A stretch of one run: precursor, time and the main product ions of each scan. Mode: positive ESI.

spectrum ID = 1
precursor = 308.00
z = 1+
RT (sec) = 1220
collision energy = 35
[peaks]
174.96, 4.0
178.90, 4.5
180.07, 1.9
201.95, 13.5
207.97, 5.2
209.02, 3.8
222.94, 1.4
237.86, 1.3
239.93, 1.0
243.89, 48.5
244.98, 6.9
262.11, 1.3
263.05, 1.0
265.78, 41.5
267.00, 1.7
271.72, 1.2
272.39, 1.4
279.89, 94.0
280.84, 1.6
290.00, 9.9
291.07, 1.9
307.91, 100.0

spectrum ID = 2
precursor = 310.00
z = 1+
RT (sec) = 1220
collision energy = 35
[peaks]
113.91, 4.2
115.80, 1.0
175.03, 1.1
176.91, 2.2
180.05, 1.0
201.89, 4.4
203.90, 9.5
208.08, 2.8
209.05, 2.4
224.68, 1.1
241.99, 1.1
243.94, 17.4
245.83, 37.1
246.99, 5.6
251.07, 1.1
264.22, 1.1
267.89, 40.6
274.17, 1.6
281.92, 96.9
282.83, 1.0
291.92, 7.1
309.90, 100.0

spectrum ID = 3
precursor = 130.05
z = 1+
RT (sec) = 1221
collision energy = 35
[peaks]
83.83, 29.9
101.93, 0.7
111.91, 0.7
129.85, 100.0

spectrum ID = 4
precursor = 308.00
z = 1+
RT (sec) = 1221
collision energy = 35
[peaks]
106.00, 1.1
174.85, 3.3
178.90, 3.2
179.94, 1.5
201.91, 12.7
208.12, 4.2
208.97, 5.6
222.94, 1.3
237.75, 1.9
243.93, 54.5
244.96, 8.1
262.24, 1.3
262.99, 1.5
265.75, 36.0
266.94, 1.2
272.07, 1.8
279.85, 89.5
280.91, 1.7
289.49, 1.6
290.18, 8.4
291.09, 2.1
307.90, 100.0

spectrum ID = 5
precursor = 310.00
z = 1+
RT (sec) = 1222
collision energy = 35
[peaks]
113.86, 3.9
176.73, 2.2
179.86, 1.3
201.80, 3.5
203.70, 9.4
207.91, 3.2
208.97, 2.2
210.11, 1.5
210.90, 1.8
224.81, 1.0
239.85, 1.6
243.98, 12.8
245.20, 4.0
245.96, 30.1
246.89, 3.8
265.01, 1.4
267.83, 35.4
268.98, 1.3
281.91, 92.7
291.94, 8.4
309.94, 100.0

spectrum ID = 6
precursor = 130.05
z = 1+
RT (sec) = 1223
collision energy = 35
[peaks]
83.80, 31.2
101.90, 0.8
129.84, 100.0

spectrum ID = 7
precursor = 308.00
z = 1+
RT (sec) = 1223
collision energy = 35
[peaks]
174.92, 3.2
178.93, 3.6
179.98, 1.3
201.90, 11.5
207.93, 3.9
208.99, 4.1
233.22, 0.8
237.90, 1.4
239.83, 1.3
243.96, 44.3
244.97, 6.8
262.99, 1.3
265.86, 39.1
266.94, 1.0
272.00, 1.4
279.91, 76.6
280.92, 1.9
289.52, 1.9
290.14, 8.4
291.09, 1.1
299.06, 1.9
307.92, 100.0

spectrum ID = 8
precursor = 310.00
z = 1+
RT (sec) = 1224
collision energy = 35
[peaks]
113.91, 3.6
176.82, 1.9
201.98, 3.6
203.94, 10.7
208.03, 2.3
208.84, 4.2
210.03, 1.1
239.84, 1.5
241.82, 1.0
243.97, 14.9
245.28, 4.0
245.90, 31.8
247.05, 4.7
267.78, 41.8
268.75, 2.3
274.12, 1.3
281.85, 98.7
282.84, 1.8
292.06, 5.9
301.07, 1.2
309.91, 100.0

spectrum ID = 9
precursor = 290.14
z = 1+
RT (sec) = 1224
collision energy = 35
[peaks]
131.82, 2.4
169.02, 1.7
186.09, 6.6
194.93, 3.6
212.10, 2.3
213.13, 1.3
223.04, 1.2
226.87, 2.6
230.03, 6.9
241.01, 1.2
244.04, 18.4
245.02, 1.1
255.09, 1.1
258.02, 50.4
272.99, 100.0
290.08, 1.0

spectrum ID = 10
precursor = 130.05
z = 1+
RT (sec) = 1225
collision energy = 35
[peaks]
83.80, 31.6
101.97, 0.7
129.83, 100.0

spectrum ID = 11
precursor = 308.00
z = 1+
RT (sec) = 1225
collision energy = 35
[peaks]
174.78, 2.1
178.98, 4.5
179.96, 2.6
201.90, 15.6
208.12, 3.5
209.06, 3.7
222.97, 1.1
243.95, 49.5
244.93, 8.6
263.04, 1.4
265.81, 39.6
273.03, 1.3
279.88, 100.0
281.01, 2.6
289.98, 8.1
290.97, 2.2
307.95, 96.3

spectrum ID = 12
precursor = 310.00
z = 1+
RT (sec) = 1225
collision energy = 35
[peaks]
113.90, 3.3
174.77, 1.4
176.84, 1.7
179.92, 1.3
201.99, 3.2
203.85, 8.0
207.88, 2.2
209.00, 2.8
210.19, 1.7
210.92, 2.1
224.83, 1.9
243.90, 14.0
244.96, 3.2
245.95, 37.3
246.93, 3.3
265.08, 1.4
267.88, 36.4
269.01, 1.4
274.04, 1.1
281.89, 94.7
292.01, 8.7
309.96, 100.0

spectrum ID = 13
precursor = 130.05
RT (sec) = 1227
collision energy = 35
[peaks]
83.78, 30.4
129.88, 100.0

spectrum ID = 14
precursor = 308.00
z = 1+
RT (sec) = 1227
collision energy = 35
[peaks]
97.01, 1.0
105.90, 1.0
164.14, 1.2
174.83, 2.6
178.96, 2.3
179.96, 1.2
201.87, 13.8
207.99, 5.1
209.02, 3.9
222.91, 1.7
237.88, 1.6
243.86, 54.2
245.00, 9.6
262.99, 1.2
265.85, 39.3
266.89, 1.7
272.23, 1.9
279.87, 96.7
280.92, 2.8
290.00, 11.6
291.09, 2.4
307.93, 100.0

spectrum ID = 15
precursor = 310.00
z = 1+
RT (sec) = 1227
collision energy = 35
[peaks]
113.98, 3.1
175.03, 1.9
176.81, 2.0
179.93, 1.4
201.90, 5.7
203.86, 7.1
207.99, 3.3
208.97, 2.3
210.05, 1.9
241.99, 1.6
243.89, 17.6
245.10, 5.1
245.97, 29.1
246.96, 6.1
252.01, 1.4
264.90, 1.2
267.85, 44.0
268.90, 1.5
281.91, 100.0
291.34, 1.1
291.96, 14.6
309.96, 95.1

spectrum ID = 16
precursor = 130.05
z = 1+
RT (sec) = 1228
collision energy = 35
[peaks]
83.78, 29.5
101.87, 0.6
111.96, 0.6
129.87, 100.0

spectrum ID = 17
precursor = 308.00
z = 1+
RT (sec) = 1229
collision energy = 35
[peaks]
174.92, 1.6
179.21, 3.1
180.01, 1.1
201.96, 14.7
207.92, 4.8
209.05, 5.4
222.80, 1.6
238.02, 0.9
239.91, 1.2
243.96, 45.0
244.92, 9.0
263.14, 1.0
265.87, 37.7
266.99, 1.6
272.44, 2.0
273.20, 1.6
279.90, 87.3
280.88, 3.5
289.46, 1.9
290.18, 7.0
290.94, 2.4
307.96, 100.0

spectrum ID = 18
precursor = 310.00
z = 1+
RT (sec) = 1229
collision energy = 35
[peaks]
113.91, 2.5
176.79, 2.2
179.99, 1.2
182.04, 1.5
201.97, 4.4
203.89, 7.9
208.08, 3.0
209.10, 2.2
210.98, 1.6
224.90, 1.4
239.94, 2.3
242.05, 1.2
243.95, 14.0
245.08, 5.7
245.98, 27.9
247.01, 5.5
265.17, 1.3
267.79, 39.6
268.98, 1.5
281.91, 100.0
291.90, 9.1
309.90, 99.1

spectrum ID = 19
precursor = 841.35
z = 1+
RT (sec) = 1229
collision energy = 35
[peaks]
608.26, 2.2
626.38, 1.5
634.16, 2.4
647.26, 1.2
652.12, 8.2
666.18, 6.0
670.18, 1.1
679.33, 1.2
684.19, 22.9
729.22, 1.8
747.15, 1.9
755.21, 9.3
763.32, 1.2
765.22, 1.6
773.24, 20.7
781.25, 1.5
787.14, 8.2
791.24, 53.3
795.23, 2.3
805.16, 14.4
809.08, 40.1
823.16, 100.0

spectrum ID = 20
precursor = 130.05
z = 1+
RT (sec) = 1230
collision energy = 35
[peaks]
83.81, 30.1
101.93, 0.9
111.97, 0.5
112.90, 0.3
129.82, 100.0

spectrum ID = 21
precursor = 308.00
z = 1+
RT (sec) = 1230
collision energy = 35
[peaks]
174.88, 2.6
178.90, 4.3
179.92, 1.7
201.91, 12.3
207.90, 3.1
208.99, 4.3
222.85, 1.3
237.68, 1.0
240.10, 1.2
243.88, 51.4
245.03, 6.2
262.00, 1.3
262.86, 1.9
265.82, 36.7
266.93, 1.5
272.01, 1.3
273.00, 2.0
279.88, 90.1
280.99, 2.5
290.04, 8.9
290.96, 3.8
307.91, 100.0

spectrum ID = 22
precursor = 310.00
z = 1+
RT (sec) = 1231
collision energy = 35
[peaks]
113.91, 4.8
176.82, 2.2
201.84, 3.7
203.84, 6.1
207.51, 1.0
208.27, 2.3
208.97, 2.3
209.88, 1.2
210.97, 1.6
239.90, 1.1
243.89, 15.0
245.39, 6.1
245.99, 22.9
246.92, 3.7
264.23, 1.4
265.08, 1.2
267.90, 40.5
268.97, 1.9
274.09, 0.9
281.89, 85.5
292.12, 8.4
309.87, 100.0

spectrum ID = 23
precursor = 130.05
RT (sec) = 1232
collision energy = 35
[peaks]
83.78, 31.6
101.95, 1.0
111.91, 0.7
129.85, 100.0

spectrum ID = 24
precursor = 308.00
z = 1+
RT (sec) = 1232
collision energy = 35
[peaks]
96.77, 1.1
162.08, 1.0
174.87, 2.8
179.04, 4.2
180.00, 1.7
201.90, 13.4
207.93, 4.3
208.98, 4.4
233.06, 1.1
243.91, 54.6
244.90, 9.6
248.43, 1.9
261.98, 1.6
262.86, 1.6
265.89, 46.9
272.16, 1.3
273.02, 1.7
279.90, 92.7
280.98, 1.6
290.04, 10.1
291.09, 4.2
307.96, 100.0

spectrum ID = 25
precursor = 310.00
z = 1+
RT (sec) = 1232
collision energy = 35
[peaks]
113.81, 3.6
174.99, 1.3
176.67, 1.7
201.86, 3.7
203.98, 7.7
208.02, 2.2
209.08, 3.4
210.04, 2.4
211.08, 1.9
224.85, 1.4
239.87, 2.0
243.92, 17.5
245.89, 35.5
246.95, 5.6
251.60, 2.1
265.07, 2.3
267.84, 36.3
269.00, 1.4
281.98, 95.1
282.97, 1.5
292.07, 10.7
309.90, 100.0

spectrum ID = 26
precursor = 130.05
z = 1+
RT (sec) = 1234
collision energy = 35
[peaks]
83.81, 30.0
129.87, 100.0

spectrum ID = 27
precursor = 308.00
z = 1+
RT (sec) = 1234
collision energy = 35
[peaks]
174.82, 3.1
178.90, 3.2
180.00, 2.0
201.88, 12.5
207.95, 3.9
209.09, 3.5
222.96, 2.4
237.79, 1.2
239.96, 1.3
243.88, 51.6
244.98, 7.4
263.02, 1.5
265.85, 44.4
266.97, 1.3
272.22, 1.1
272.98, 1.0
279.89, 85.1
281.10, 2.8
289.94, 9.6
290.84, 2.6
307.93, 100.0

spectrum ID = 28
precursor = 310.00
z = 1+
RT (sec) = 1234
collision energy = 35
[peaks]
113.92, 3.5
176.93, 1.7
181.97, 1.0
201.88, 4.8
203.95, 8.8
208.08, 3.5
209.11, 3.3
239.79, 1.0
243.94, 18.5
245.17, 4.2
246.04, 32.1
247.08, 3.3
264.15, 2.2
265.12, 1.7
267.94, 46.6
269.01, 1.2
273.73, 1.2
281.91, 97.4
292.08, 8.7
293.01, 1.3
309.88, 100.0

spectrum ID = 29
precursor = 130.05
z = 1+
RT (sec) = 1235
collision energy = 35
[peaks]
83.76, 30.3
111.90, 0.7
129.83, 100.0

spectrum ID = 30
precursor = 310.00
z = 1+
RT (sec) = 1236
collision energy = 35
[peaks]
113.95, 4.7
176.73, 2.5
201.93, 3.8
203.79, 9.9
208.06, 4.0
208.89, 2.4
210.08, 2.2
239.76, 1.5
243.94, 16.6
245.00, 1.8
245.95, 32.2
247.03, 6.5
264.04, 1.3
264.95, 2.7
267.84, 40.6
268.94, 1.4
273.92, 1.1
281.95, 100.0
292.08, 11.5
293.16, 1.3
309.93, 97.0

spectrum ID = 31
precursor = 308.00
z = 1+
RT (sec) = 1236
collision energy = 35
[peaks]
161.97, 1.8
163.97, 1.0
174.81, 4.5
178.98, 3.4
179.87, 3.3
201.85, 16.9
208.08, 4.5
209.06, 3.8
216.02, 1.4
239.87, 1.2
243.88, 56.8
245.04, 8.2
262.25, 1.4
265.82, 37.9
266.91, 2.5
271.84, 1.0
279.88, 94.1
280.87, 3.5
289.18, 1.7
290.07, 6.9
290.91, 4.1
307.93, 100.0

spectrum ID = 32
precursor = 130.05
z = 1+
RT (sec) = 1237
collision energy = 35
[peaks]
83.82, 32.0
129.82, 100.0

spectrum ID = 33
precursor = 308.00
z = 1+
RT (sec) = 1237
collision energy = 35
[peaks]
105.94, 1.2
174.85, 2.1
178.96, 4.7
180.05, 1.7
201.82, 13.8
208.09, 5.7
209.08, 3.4
215.91, 1.2
222.77, 1.2
237.92, 1.8
243.95, 55.7
244.98, 8.9
262.97, 1.7
265.90, 44.5
267.06, 1.3
272.27, 1.2
273.02, 1.7
279.88, 97.5
281.00, 2.0
289.99, 9.7
290.90, 4.1
307.91, 100.0

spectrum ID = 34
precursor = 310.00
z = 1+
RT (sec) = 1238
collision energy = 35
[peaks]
114.01, 4.0
202.06, 3.6
203.79, 9.0
208.00, 3.8
209.01, 3.7
209.94, 1.5
210.94, 2.0
224.89, 1.1
243.91, 17.7
244.92, 2.0
245.94, 27.7
247.03, 6.6
251.07, 1.0
264.18, 1.2
267.90, 42.7
269.13, 1.8
273.91, 1.3
281.94, 95.4
291.36, 1.6
291.98, 7.4
309.90, 100.0

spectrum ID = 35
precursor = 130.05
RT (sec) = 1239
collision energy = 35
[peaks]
83.79, 31.1
101.94, 0.8
111.92, 0.5
129.86, 100.0

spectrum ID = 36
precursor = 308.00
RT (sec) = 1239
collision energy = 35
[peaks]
161.94, 0.8
163.99, 1.0
174.82, 3.3
179.04, 2.9
179.96, 1.0
201.91, 13.3
207.99, 3.3
208.96, 2.7
222.94, 1.3
243.95, 43.3
245.01, 5.6
262.35, 1.6
263.12, 1.0
265.84, 37.6
267.02, 2.1
272.25, 1.2
279.88, 79.3
281.05, 2.2
290.05, 10.8
290.98, 3.5
299.13, 1.0
307.90, 100.0

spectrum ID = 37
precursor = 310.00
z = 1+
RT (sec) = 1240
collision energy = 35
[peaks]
113.94, 2.6
174.90, 1.3
176.95, 2.3
180.00, 1.5
201.95, 4.0
203.82, 9.8
208.08, 2.8
209.08, 4.3
209.96, 1.1
211.00, 1.2
243.95, 18.3
244.95, 3.6
246.00, 32.7
246.94, 3.9
264.98, 2.1
267.84, 38.8
268.83, 1.8
281.92, 100.0
291.28, 2.7
292.06, 9.8
293.09, 1.3
309.91, 99.7

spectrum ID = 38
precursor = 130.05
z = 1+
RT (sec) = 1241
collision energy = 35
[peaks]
83.81, 29.8
101.87, 0.7
111.92, 0.5
112.96, 0.6
129.83, 100.0

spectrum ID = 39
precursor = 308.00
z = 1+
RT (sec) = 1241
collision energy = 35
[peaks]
122.96, 1.2
174.99, 3.0
178.95, 3.7
180.06, 1.6
201.86, 15.2
207.95, 6.1
208.94, 3.9
233.12, 1.7
237.90, 1.4
243.93, 59.0
244.99, 7.5
247.90, 1.2
262.24, 1.1
263.05, 2.0
265.88, 40.0
266.80, 1.0
271.76, 1.2
279.87, 100.0
280.94, 3.6
290.06, 9.4
291.01, 3.3
307.94, 99.8

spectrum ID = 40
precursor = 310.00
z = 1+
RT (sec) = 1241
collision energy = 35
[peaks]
113.87, 5.4
176.95, 2.2
201.92, 5.5
203.91, 9.8
208.06, 2.7
208.99, 1.8
209.94, 2.4
211.11, 1.9
241.96, 1.2
243.96, 16.3
244.95, 3.4
245.96, 38.2
246.99, 5.0
264.01, 1.4
265.04, 1.5
267.87, 49.9
281.88, 100.0
282.99, 1.4
292.01, 13.0
292.95, 1.3
309.88, 93.4

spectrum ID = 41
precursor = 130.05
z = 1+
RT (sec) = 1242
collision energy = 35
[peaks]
83.81, 31.6
101.90, 0.8
129.86, 100.0

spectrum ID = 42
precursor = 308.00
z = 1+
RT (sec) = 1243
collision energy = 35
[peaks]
105.84, 1.0
164.01, 1.4
174.90, 2.1
178.88, 3.3
179.86, 1.4
201.83, 10.2
207.97, 4.4
209.00, 3.9
222.96, 1.9
243.94, 54.8
244.98, 7.9
262.53, 1.1
265.84, 37.8
266.83, 2.1
272.38, 1.3
273.07, 1.1
279.90, 90.5
280.95, 3.6
289.11, 1.1
290.06, 8.9
291.06, 5.7
307.94, 100.0

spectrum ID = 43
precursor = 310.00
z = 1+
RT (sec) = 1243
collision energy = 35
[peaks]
113.79, 3.1
176.89, 1.3
201.97, 5.2
203.82, 8.4
208.08, 3.0
209.00, 3.2
210.02, 1.8
239.90, 0.9
243.95, 12.9
245.07, 2.0
245.94, 29.8
247.01, 3.2
263.88, 1.1
264.93, 1.4
267.83, 42.5
268.95, 1.4
270.02, 1.0
274.17, 1.1
281.88, 87.0
282.86, 1.3
292.02, 10.8
309.98, 100.0

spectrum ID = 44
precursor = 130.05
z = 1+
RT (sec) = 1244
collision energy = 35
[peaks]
83.78, 31.2
111.86, 0.6
129.84, 100.0

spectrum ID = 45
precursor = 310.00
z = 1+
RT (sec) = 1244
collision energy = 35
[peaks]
113.93, 3.4
176.87, 1.3
201.93, 3.5
203.85, 9.2
207.91, 3.1
208.98, 3.9
209.98, 2.1
211.09, 1.4
239.88, 1.2
241.87, 2.0
243.87, 17.1
245.94, 40.3
247.01, 4.0
263.93, 1.5
264.88, 1.2
267.84, 39.0
268.70, 1.2
274.24, 1.3
281.89, 99.5
291.94, 11.1
293.01, 1.8
310.00, 100.0

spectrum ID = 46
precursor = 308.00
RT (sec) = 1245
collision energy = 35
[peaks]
174.85, 2.4
178.95, 3.1
179.96, 1.9
201.86, 13.5
208.02, 3.9
208.88, 5.3
226.95, 0.9
233.26, 1.0
238.01, 2.2
243.91, 51.0
244.91, 9.0
249.10, 0.9
262.12, 1.5
263.08, 0.9
265.87, 42.3
272.17, 2.4
279.92, 88.0
280.91, 1.8
289.99, 9.7
291.01, 7.6
298.79, 1.0
307.97, 100.0

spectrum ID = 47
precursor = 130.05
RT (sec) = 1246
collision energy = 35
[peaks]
83.83, 32.2
101.87, 0.9
112.01, 0.6
129.83, 100.0

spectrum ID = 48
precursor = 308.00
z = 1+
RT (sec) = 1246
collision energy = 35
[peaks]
169.12, 0.8
174.89, 2.1
178.91, 3.8
179.94, 1.4
201.87, 13.4
208.00, 3.8
209.07, 3.6
237.98, 1.0
239.94, 1.2
243.96, 46.6
244.89, 9.3
263.21, 1.0
265.92, 40.3
267.07, 1.6
272.56, 1.7
279.90, 81.3
280.99, 3.3
289.34, 1.1
290.10, 7.6
291.03, 7.6
307.90, 100.0

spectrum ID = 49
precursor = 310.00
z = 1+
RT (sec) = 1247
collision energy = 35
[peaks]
113.86, 2.6
174.80, 2.9
176.99, 1.7
179.99, 1.4
201.99, 2.6
203.80, 7.7
207.93, 2.8
208.95, 2.9
211.12, 1.4
239.87, 1.0
243.93, 17.2
245.07, 3.1
245.93, 38.1
247.06, 4.5
265.03, 1.3
267.85, 42.6
268.89, 1.1
273.79, 1.4
281.88, 93.0
291.43, 2.3
292.06, 9.4
309.93, 100.0

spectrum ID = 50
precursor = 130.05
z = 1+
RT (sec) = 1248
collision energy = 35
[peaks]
83.79, 30.2
101.91, 0.9
129.87, 100.0

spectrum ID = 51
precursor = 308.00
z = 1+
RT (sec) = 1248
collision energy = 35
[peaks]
174.87, 2.2
178.99, 4.1
179.99, 1.4
201.90, 13.8
208.07, 3.2
208.92, 3.5
215.88, 1.0
222.84, 1.3
237.91, 1.6
243.92, 56.6
245.05, 9.4
263.11, 2.2
265.83, 39.9
266.77, 2.1
271.96, 2.0
272.88, 2.8
279.88, 94.5
280.83, 3.1
289.99, 10.7
291.04, 13.2
307.93, 100.0

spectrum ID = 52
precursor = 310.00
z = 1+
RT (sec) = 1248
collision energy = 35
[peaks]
114.00, 5.0
166.00, 1.1
176.98, 2.2
201.88, 3.8
203.85, 8.1
208.03, 2.6
209.02, 2.5
224.73, 1.5
240.08, 1.2
243.97, 16.4
245.31, 3.0
245.95, 30.9
246.98, 5.5
249.85, 1.3
252.07, 1.0
267.88, 43.3
268.98, 1.8
274.12, 1.6
281.83, 97.1
291.24, 2.3
292.11, 7.0
309.90, 100.0

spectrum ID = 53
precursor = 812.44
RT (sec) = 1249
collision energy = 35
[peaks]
572.35, 7.0
590.43, 5.2
632.29, 4.7
650.38, 3.7
680.25, 1.5
681.11, 2.9
737.19, 8.3
737.85, 6.9
738.57, 1.1
752.36, 100.0
789.23, 2.7
794.37, 2.2
803.42, 3.5

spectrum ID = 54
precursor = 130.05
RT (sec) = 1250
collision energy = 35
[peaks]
83.81, 30.4
101.96, 0.8
111.96, 0.7
112.99, 0.4
129.79, 100.0

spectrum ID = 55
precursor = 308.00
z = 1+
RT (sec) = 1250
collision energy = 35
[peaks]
174.88, 1.6
178.98, 4.1
180.03, 2.0
201.94, 13.0
203.01, 1.1
207.96, 3.7
208.98, 5.0
215.89, 1.1
223.02, 1.1
237.89, 1.5
243.90, 51.8
244.92, 7.0
263.13, 1.5
265.92, 40.7
266.99, 1.3
271.85, 1.3
272.85, 3.4
279.92, 81.9
280.85, 2.1
289.94, 7.9
291.04, 10.6
307.91, 100.0

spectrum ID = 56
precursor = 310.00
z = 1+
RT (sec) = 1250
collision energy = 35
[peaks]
113.89, 3.1
174.96, 1.8
176.90, 2.3
179.87, 1.7
201.85, 4.1
203.81, 8.8
207.79, 1.3
209.09, 3.5
211.00, 1.0
239.83, 1.0
243.98, 15.7
245.15, 2.8
245.95, 28.9
247.00, 2.5
265.00, 1.2
267.83, 33.0
281.92, 97.4
282.81, 1.0
292.03, 10.9
293.14, 1.2
309.98, 100.0

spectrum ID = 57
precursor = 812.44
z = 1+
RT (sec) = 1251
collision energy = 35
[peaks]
572.38, 5.9
590.43, 4.8
632.27, 4.9
650.32, 3.3
680.17, 1.0
681.05, 4.0
736.70, 4.2
737.60, 11.2
738.51, 1.4
752.38, 100.0
789.08, 3.0
794.35, 2.7
802.76, 2.5
803.37, 2.0

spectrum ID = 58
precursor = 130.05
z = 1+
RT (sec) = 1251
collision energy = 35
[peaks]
83.74, 29.9
101.91, 0.9
129.88, 100.0

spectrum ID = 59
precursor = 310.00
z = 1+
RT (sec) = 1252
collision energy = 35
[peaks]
113.96, 3.2
176.87, 1.1
201.83, 4.2
203.95, 10.8
207.91, 2.6
209.08, 3.2
210.88, 2.1
224.77, 1.1
239.76, 1.6
243.94, 17.0
245.83, 35.5
246.90, 5.2
263.87, 1.1
265.09, 2.7
267.86, 37.7
273.98, 1.3
279.40, 1.0
281.87, 100.0
291.19, 1.8
292.11, 10.6
300.90, 1.1
309.91, 98.1

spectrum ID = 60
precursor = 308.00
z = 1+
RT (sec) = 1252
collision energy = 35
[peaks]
100.85, 1.1
174.93, 2.6
178.90, 3.9
179.86, 1.5
201.93, 12.4
207.98, 3.6
208.99, 4.2
222.91, 1.6
233.13, 1.1
237.78, 1.2
239.89, 1.7
243.98, 46.8
245.00, 6.5
265.83, 39.9
266.95, 1.4
272.11, 1.2
273.10, 1.7
279.90, 92.5
290.05, 8.2
291.06, 7.6
298.79, 1.0
307.92, 100.0

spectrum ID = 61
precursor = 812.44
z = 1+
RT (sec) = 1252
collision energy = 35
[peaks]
572.30, 6.9
590.44, 4.1
632.31, 4.9
650.39, 3.5
666.53, 1.3
680.37, 2.9
681.13, 4.0
736.73, 3.6
737.37, 7.1
738.05, 7.4
752.37, 100.0
789.16, 3.8
794.33, 2.4
803.05, 4.4

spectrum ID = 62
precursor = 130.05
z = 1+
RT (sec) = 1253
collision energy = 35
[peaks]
83.86, 32.2
101.93, 0.7
112.98, 0.6
129.86, 100.0

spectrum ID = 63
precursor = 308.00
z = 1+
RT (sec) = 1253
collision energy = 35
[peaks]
174.86, 3.2
178.89, 3.0
179.97, 1.6
201.85, 13.5
208.05, 3.1
209.08, 6.1
222.72, 1.4
243.96, 44.6
245.04, 9.3
262.23, 1.4
263.14, 1.7
265.87, 37.0
266.85, 2.0
271.34, 1.3
272.99, 1.5
279.90, 94.4
281.02, 3.8
289.36, 2.2
290.17, 7.3
291.07, 10.0
299.01, 1.7
307.92, 100.0

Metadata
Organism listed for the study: Solanum lycopersicum
Mass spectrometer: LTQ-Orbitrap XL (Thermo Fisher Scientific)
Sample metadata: dev stage: stage 4 fruit; tissue: fruit; isolate: KTP001; organism: Solanum lycopersicum
Title: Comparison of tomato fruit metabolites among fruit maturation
